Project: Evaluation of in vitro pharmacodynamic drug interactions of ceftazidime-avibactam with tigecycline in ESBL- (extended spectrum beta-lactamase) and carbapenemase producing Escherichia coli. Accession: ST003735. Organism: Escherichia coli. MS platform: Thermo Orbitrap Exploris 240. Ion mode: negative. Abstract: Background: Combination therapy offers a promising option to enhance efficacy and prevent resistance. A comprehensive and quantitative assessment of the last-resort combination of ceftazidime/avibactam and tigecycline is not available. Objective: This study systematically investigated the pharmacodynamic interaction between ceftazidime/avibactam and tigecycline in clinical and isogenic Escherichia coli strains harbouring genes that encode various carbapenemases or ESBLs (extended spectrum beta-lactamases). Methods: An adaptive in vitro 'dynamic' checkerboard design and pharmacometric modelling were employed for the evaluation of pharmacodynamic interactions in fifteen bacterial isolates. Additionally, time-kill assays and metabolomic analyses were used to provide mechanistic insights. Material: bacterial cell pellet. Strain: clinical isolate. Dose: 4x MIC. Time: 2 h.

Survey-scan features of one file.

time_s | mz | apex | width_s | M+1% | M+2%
480 | 213.951 | 1.4e5 | 3 | - | -
480 | 183.927 | 1.2e5 | 4 | - | -
480 | 171.066 | 1.0e5 | 6 | - | -
480 | 137.892 | 8.8e4 | 3 | - | -
480 | 176.830 | 7.1e4 | 6 | - | -
480 | 121.944 | 6.3e4 | 6 | - | -
480 | 138.860 | 5.9e4 | 6 | - | -
480 | 208.972 | 5.9e4 | 3 | - | -
480 | 173.843 | 5.2e4 | 3 | - | -
480 | 302.746 | 4.9e4 | 4 | - | -
480 | 185.925 | 4.6e4 | 3 | - | -
480 | 184.962 | 4.6e4 | 3 | - | -
480 | 174.827 | 7.6e5 | 7 | - | -
480 | 153.869 | 5.0e5 | 4 | - | -
480 | 201.802 | 4.2e5 | 4 | - | -
480 | 174.840 | 2.6e5 | 4 | - | -
480 | 234.976 | 2.0e5 | 55 | - | -
480 | 191.859 | 1.8e5 | 4 | - | -
480 | 240.970 | 1.6e5 | 27 | - | -
480 | 160.844 | 1.1e5 | 3 | - | -
480 | 331.150 | 9.4e4 | 3 | - | -
480 | 176.837 | 8.5e4 | 4 | - | -
480 | 232.976 | 6.2e4 | 29 | - | -
480 | 157.863 | 6.0e4 | 4 | - | -
480 | 154.869 | 5.8e4 | 4 | - | -
480 | 356.172 | 5.6e4 | 5 | - | -
480 | 267.197 | 5.5e4 | 9 | - | -
480 | 231.979 | 5.1e4 | 20 | - | -
480 | 220.996 | 4.7e4 | 56 | - | -
481 | 189.862 | 4.4e5 | 4 | - | -
481 | 216.880 | 2.2e5 | 3 | - | -
481 | 193.816 | 2.2e5 | 4 | - | -
481 | 243.899 | 1.9e5 | 3 | - | -
481 | 189.858 | 1.2e5 | 5 | - | -
481 | 193.854 | 9.6e4 | 4 | - | -
481 | 232.854 | 6.0e4 | 5 | - | -
481 | 299.007 | 5.5e4 | 4 | - | -
481 | 219.855 | 5.2e4 | 3 | - | -
481 | 257.819 | 2.4e6 | 6 | - | -
481 | 255.822 | 2.3e6 | 3 | - | -
